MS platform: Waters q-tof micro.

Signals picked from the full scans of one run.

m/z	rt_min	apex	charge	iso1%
869.667	5.54	1.6e3	-	-
274.092	5.54	1.4e3	-	-
565.567	5.55	1.1e4	1	41
694.545	5.55	1.9e3	-	-
837.622	5.55	5.3e3	-	-
769.585	5.55	4.2e3	-	-
853.667	5.55	2.1e3	-	-
893.681	5.56	5.0e3	1	31
876.688	5.56	2.4e3	-	-
623.626	5.56	1.9e3	-	-
792.576	5.56	1.4e3	-	-
878.601	5.56	4.8e3	1	55
783.631	5.56	2.7e3	-	-
826.620	5.56	2.6e3	-	-
930.616	5.56	2.3e3	1	74
587.549	5.56	2.2e3	-	-
811.586	5.56	2.2e3	-	-
816.565	5.56	1.8e3	1	34
866.585	5.56	1.6e3	-	-
898.691	5.56	1.6e3	-	-
794.594	5.57	1.1e4	1	43
892.679	5.57	1.0e4	-	-
768.587	5.57	6.2e3	-	-
826.693	5.57	2.3e3	-	-
313.275	5.57	2.2e3	-	-
636.552	5.57	1.8e3	-	-
812.552	5.57	1.5e3	-	-
841.580	5.57	1.9e3	-	-
938.660	5.57	1.5e3	1	83
916.678	5.57	9.3e3	1	63
768.573	5.57	9.0e3	-	-
590.547	5.57	3.5e3	1	41
814.567	5.57	3.0e3	1	32
794.552	5.57	2.0e3	-	-
836.584	5.57	1.8e3	-	-
786.654	5.57	1.7e3	-	-
914.656	5.57	1.6e3	-	-
568.566	5.58	5.2e3	1	32
641.510	5.58	2.9e3	1	39
657.485	5.58	2.2e3	1	50
645.490	5.58	1.5e3	-	-
816.580	5.58	1.3e3	-	-
799.596	5.58	5.3e3	-	-
787.600	5.58	1.9e3	-	-
666.578	5.58	1.6e3	-	-
842.580	5.58	1.4e3	-	-
758.226	5.58	2.3e3	-	-
709.506	5.58	2.3e3	-	-
768.583	5.59	8.2e3	-	-
860.675	5.59	1.4e3	-	-
854.664	5.59	6.1e3	1	57
734.570	5.59	4.1e3	1	45
759.225	5.59	2.0e3	1	68
872.649	5.59	4.0e3	1	61
758.218	5.59	2.4e3	-	-
918.678	5.59	2.3e3	-	-
942.697	5.59	1.8e3	-	-
605.546	5.59	1.8e3	-	-
769.590	5.60	2.9e3	-	-
820.581	5.60	1.4e3	-	-
795.630	5.60	3.8e3	-	-
805.637	5.60	1.4e3	-	-
814.598	5.61	3.6e3	-	-
667.512	5.61	3.5e3	-	-
815.682	5.61	2.7e3	-	-
893.683	5.61	4.0e3	-	-
651.533	5.61	3.4e3	1	40
862.611	5.61	3.3e3	1	49
810.602	5.61	2.0e3	-	-
836.648	5.61	1.8e3	-	-
846.634	5.61	9.2e3	1	50
864.607	5.61	5.6e3	-	-
734.568	5.61	4.2e3	-	-
915.654	5.61	1.4e3	-	-
833.692	5.61	1.4e3	-	-
628.374	5.62	1.9e3	-	-
890.663	5.62	2.7e3	-	-
551.878	5.62	1.6e3	-	-
812.655	5.62	4.0e3	-	-
804.585	5.62	3.3e3	1	41
629.546	5.62	3.2e3	-	-
184.073	5.63	3.5e3	-	-
795.640	5.63	2.1e3	-	-
866.607	5.63	1.7e3	-	-
838.590	5.63	1.1e4	1	52
806.671	5.63	3.9e3	1	46
814.561	5.63	1.4e3	-	-
806.678	5.63	3.5e3	1	48
805.594	5.63	1.5e3	-	-
1158.409	5.63	1.4e3	2	77
890.648	5.64	2.1e3	-	-
840.586	5.64	3.1e3	1	34
784.620	5.64	1.6e3	-	-
721.544	5.65	2.3e3	-	-
865.614	5.65	2.8e3	-	-
562.552	5.65	1.3e3	-	-
813.595	5.66	5.8e3	1	61
787.664	5.66	3.7e3	-	-
551.370	5.66	1.5e3	-	-
791.563	5.66	2.5e3	-	-
828.591	5.66	1.9e3	-	-
825.606	5.66	1.8e3	-	-
746.599	5.67	8.4e3	-	-
784.600	5.67	1.8e3	-	-
788.610	5.67	4.5e3	-	-
708.509	5.67	3.0e3	-	-
788.679	5.67	1.4e3	-	-
787.601	5.67	5.4e3	-	-
838.603	5.67	4.3e3	-	-
802.570	5.67	3.8e3	1	46
817.653	5.67	1.8e3	-	-
880.676	5.67	1.8e3	1	50
693.542	5.68	6.9e3	1	52
747.600	5.68	3.5e3	-	-
846.624	5.68	2.1e3	-	-
803.646	5.68	2.0e3	-	-
657.586	5.68	1.9e3	-	-
709.516	5.68	6.4e3	1	47
688.585	5.68	4.6e3	1	58
862.660	5.68	3.1e3	-	-
820.582	5.68	7.7e3	1	49
828.681	5.68	7.5e3	1	54
823.637	5.68	5.1e3	-	-
655.527	5.68	1.5e3	-	-
824.642	5.69	1.0e4	-	-
850.670	5.69	7.3e3	-	-
842.569	5.69	2.6e3	-	-
794.606	5.69	2.1e3	-	-
778.651	5.69	1.7e3	1	34
855.675	5.69	1.6e3	-	-
553.517	5.69	1.3e3	-	-
341.303	5.69	5.9e3	-	-
788.619	5.69	4.0e3	1	43
769.588	5.69	2.9e3	-	-
832.658	5.69	2.6e3	-	-
721.503	5.69	2.6e3	-	-
691.605	5.69	1.9e3	-	-
736.540	5.69	1.6e3	1	63
535.506	5.69	1.5e3	-	-
668.598	5.69	1.4e3	-	-
752.557	5.69	7.4e3	-	-
874.632	5.69	3.2e3	1	61
802.563	5.69	2.0e3	-	-
769.608	5.69	1.8e3	-	-
734.574	5.70	5.4e3	-	-
848.650	5.70	3.5e3	1	52
666.629	5.70	2.0e3	-	-
646.541	5.70	1.4e3	-	-
753.558	5.71	3.3e3	-	-
733.575	5.71	1.6e3	-	-
855.658	5.71	1.4e3	1	74
735.574	5.72	1.9e3	-	-
944.711	5.72	1.3e3	1	60
726.545	5.72	2.7e3	-	-
781.583	5.72	2.0e3	-	-
589.552	5.72	1.6e3	-	-
662.505	5.72	1.3e3	-	-
726.538	5.72	2.4e3	1	62
920.701	5.72	1.9e3	-	-
722.521	5.72	1.7e3	-	-
915.666	5.72	1.4e3	-	-
619.519	5.73	9.4e3	-	-
750.627	5.73	1.6e3	-	-
621.545	5.73	5.9e3	1	40
666.602	5.73	5.2e3	1	35
876.677	5.73	1.8e3	-	-
944.726	5.73	1.6e3	-	-
783.594	5.73	2.8e3	-	-
1160.007	5.73	2.6e3	1	69
851.636	5.73	1.5e3	-	-
812.544	5.73	1.4e3	-	-
918.697	5.74	8.8e3	1	65
1186.019	5.74	8.5e3	1	82
850.659	5.74	5.5e3	-	-
569.514	5.74	3.9e3	1	35
914.660	5.74	2.7e3	-	-
620.520	5.74	2.0e3	-	-
661.506	5.74	3.6e3	-	-
894.693	5.75	5.0e3	1	19
778.576	5.75	2.0e3	-	-
784.599	5.75	1.8e3	-	-
315.283	5.75	1.6e3	-	-
660.504	5.75	8.4e3	-	-
799.667	5.75	5.4e3	-	-
664.456	5.75	4.3e3	-	-
852.681	5.75	4.1e3	1	59
311.258	5.75	2.9e3	-	-
995.718	5.75	1.8e3	1	41
780.577	5.75	1.8e3	-	-
972.735	5.76	6.5e3	1	60
634.610	5.76	2.5e3	1	45
821.649	5.76	2.2e3	-	-
808.617	5.76	2.1e3	-	-
636.490	5.76	1.9e3	-	-
770.617	5.76	1.8e3	-	-
874.700	5.76	4.3e3	1	50
720.546	5.76	2.2e3	-	-
656.596	5.76	1.9e3	1	58
754.569	5.76	1.5e3	1	66
848.649	5.76	6.6e3	1	54
994.718	5.76	2.6e3	-	-
669.543	5.76	2.4e3	1	59
900.715	5.76	2.3e3	1	50
634.615	5.76	2.0e3	1	56
784.619	5.76	1.9e3	-	-
754.574	5.76	1.9e3	-	-
789.650	5.76	1.9e3	-	-
810.613	5.76	1.5e3	-	-
779.582	5.76	1.4e3	-	-
854.607	5.77	8.7e3	1	52
906.621	5.77	6.4e3	1	53
880.620	5.77	5.4e3	-	-
932.628	5.77	3.5e3	1	54
186.222	5.77	1.3e3	-	-
825.643	5.77	3.8e3	-	-
824.622	5.77	3.4e3	-	-
762.635	5.78	6.9e3	1	48
365.305	5.78	1.4e3	-	-
770.593	5.78	1.4e3	-	-
866.660	5.78	7.6e3	1	46
706.576	5.78	9.6e3	1	49
786.618	5.78	3.4e3	-	-
828.665	5.79	1.7e3	-	-
184.074	5.79	9.1e3	1	8
814.606	5.79	2.1e3	-	-
920.637	5.79	2.0e3	-	-
791.554	5.79	1.6e3	1	33
871.741	5.79	1.5e3	-	-
814.144	5.80	6.5e3	1	8
426.320	5.80	4.0e3	-	-
832.664	5.80	2.0e3	1	70
897.642	5.80	1.8e3	-	-
854.673	5.80	1.5e3	-	-
971.641	5.81	2.4e3	1	58
808.635	5.81	1.9e3	-	-
824.606	5.81	1.4e3	-	-
946.721	5.81	2.7e3	1	52
426.820	5.81	2.4e3	-	-
881.619	5.81	1.8e3	-	-
820.662	5.81	1.3e3	-	-
313.273	5.82	4.0e3	1	25
629.553	5.82	2.0e3	-	-
828.588	5.82	3.9e3	1	44
758.601	5.82	2.7e3	-	-
855.620	5.82	2.5e3	-	-
699.255	5.82	5.8e3	1	59
861.681	5.82	2.5e3	1	53
782.604	5.83	9.1e3	1	39
698.255	5.83	7.3e3	-	-
643.526	5.83	5.8e3	1	54
659.503	5.83	4.3e3	1	49
874.676	5.83	3.2e3	-	-
612.554	5.83	2.7e3	-	-
720.551	5.83	1.6e3	-	-
761.585	5.83	2.0e3	-	-
874.651	5.83	1.7e3	-	-
685.514	5.83	1.7e3	1	54
669.540	5.84	2.5e3	1	56
633.487	5.84	1.8e3	1	54
848.679	5.84	1.8e3	-	-
786.594	5.84	1.7e3	-	-
875.672	5.84	1.5e3	-	-
602.586	5.84	4.6e3	-	-
877.641	5.85	9.2e3	1	50
891.663	5.85	3.2e3	-	-
620.599	5.85	2.2e3	1	34
825.625	5.85	1.1e4	-	-
876.652	5.85	3.6e3	-	-
902.698	5.85	1.9e3	-	-
853.680	5.85	3.5e3	1	29
848.651	5.85	3.4e3	1	61
846.681	5.85	2.3e3	1	62
603.589	5.85	2.0e3	-	-
806.604	5.85	1.7e3	-	-
890.661	5.86	6.1e3	-	-
852.638	5.86	4.8e3	-	-
872.618	5.86	2.5e3	-	-
916.664	5.86	2.1e3	-	-
918.696	5.86	1.9e3	1	44
670.594	5.86	1.5e3	-	-
658.550	5.86	1.5e3	-	-
643.586	5.86	1.4e3	-	-
828.672	5.86	4.0e3	1	23
918.675	5.86	1.4e3	-	-
932.646	5.86	1.3e3	-	-
762.637	5.87	7.1e3	1	47
852.684	5.87	3.2e3	-	-
916.673	5.87	2.6e3	-	-
808.650	5.87	2.3e3	-	-
822.627	5.87	1.6e3	-	-
704.668	5.87	9.5e3	1	51
338.342	5.89	3.1e3	-	-
709.512	5.89	1.7e3	-	-
796.603	5.89	1.4e3	-	-
690.642	5.89	1.8e3	-	-
722.504	5.89	1.6e3	-	-
621.485	5.89	1.5e3	1	34
691.651	5.89	1.5e3	-	-
389.307	5.89	1.3e3	-	-
616.568	5.89	2.8e3	-	-
791.563	5.89	1.8e3	-	-
605.511	5.89	1.6e3	-	-
667.504	5.89	1.4e3	-	-
822.599	5.90	3.5e3	-	-
791.637	5.90	1.7e3	-	-
632.538	5.90	3.1e3	-	-
576.571	5.90	2.9e3	-	-
808.625	5.90	2.5e3	-	-
824.616	5.90	8.0e3	-	-
898.671	5.90	2.7e3	1	69
720.579	5.90	1.3e3	-	-
617.572	5.90	1.3e3	-	-
823.601	5.91	1.9e3	-	-
794.602	5.91	1.5e3	1	64
652.627	5.91	1.4e3	1	53
996.739	5.91	1.3e3	-	-
744.590	5.91	1.9e3	-	-
762.621	5.91	1.6e3	-	-
642.580	5.91	6.2e3	1	49
658.554	5.91	3.3e3	-	-
789.662	5.91	2.6e3	-	-
602.587	5.92	6.0e3	1	50
620.595	5.92	3.0e3	1	47
678.651	5.92	2.8e3	1	57
786.599	5.92	1.9e3	-	-
669.544	5.92	7.5e3	1	45
685.519	5.92	7.1e3	1	50
664.587	5.92	6.1e3	1	40
868.744	5.92	3.3e3	-	-
647.564	5.92	1.7e3	1	36
659.549	5.92	1.4e3	1	51
846.674	5.92	1.1e4	1	54
648.630	5.92	5.7e3	1	48
869.668	5.92	5.3e3	-	-
630.618	5.93	3.8e3	1	43
690.593	5.93	1.7e3	-	-
826.632	5.93	6.2e3	1	30
869.754	5.93	1.9e3	-	-
874.661	5.93	1.8e3	1	55
655.567	5.93	1.5e3	-	-
691.609	5.93	1.5e3	-	-
770.572	5.94	3.3e3	1	70
692.616	5.94	1.6e3	-	-
746.615	5.94	1.4e3	-	-
920.711	5.94	4.1e3	-	-
796.582	5.94	2.4e3	1	53
874.670	5.94	2.1e3	-	-
693.525	5.94	2.1e3	-	-
690.604	5.94	2.0e3	-	-
804.650	5.94	1.7e3	-	-
708.512	5.94	3.5e3	-	-
796.591	5.94	2.4e3	-	-
186.221	5.94	1.4e3	-	-
827.694	5.95	6.2e3	-	-
836.666	5.95	2.6e3	-	-
695.546	5.95	2.6e3	-	-
711.526	5.95	2.1e3	1	53
657.541	5.95	1.5e3	-	-
711.537	5.95	2.8e3	1	39
631.524	5.95	2.7e3	1	48
669.603	5.95	2.0e3	-	-
921.712	5.95	2.3e3	1	35
647.500	5.96	3.0e3	1	42
761.587	5.96	1.9e3	-	-
802.636	5.96	1.5e3	-	-
905.671	5.97	5.5e3	1	69
907.693	5.97	1.5e3	-	-
653.551	5.97	3.7e3	1	36
746.600	5.97	1.8e3	-	-
1022.757	5.97	1.7e3	-	-
766.657	5.98	9.7e3	1	53
853.658	5.98	9.6e3	1	52
826.663	5.98	7.1e3	-	-
669.524	5.98	3.3e3	1	45
632.577	5.98	1.9e3	1	33
822.624	5.98	8.2e3	1	64
836.671	5.98	3.8e3	-	-
843.726	5.98	1.7e3	-	-
856.680	5.99	1.1e4	1	59
851.662	5.99	3.3e3	-	-
946.734	5.99	2.7e3	-	-
622.615	5.99	2.6e3	-	-
879.684	5.99	1.7e3	-	-
830.665	5.99	9.5e3	1	59
850.669	5.99	4.9e3	-	-
882.697	5.99	2.8e3	1	31
869.671	5.99	1.9e3	-	-
704.669	5.99	8.7e3	1	40
684.571	5.99	8.5e3	1	51
832.249	5.99	1.6e3	-	-
808.624	6.00	4.5e3	-	-
809.617	6.00	1.6e3	-	-
722.516	6.00	1.6e3	-	-
904.709	6.00	1.5e3	-	-
851.638	6.00	1.4e3	-	-
646.614	6.00	7.9e3	1	53
801.685	6.00	3.5e3	-	-
841.708	6.00	3.1e3	-	-
709.521	6.00	1.6e3	-	-
878.692	6.01	4.3e3	-	-
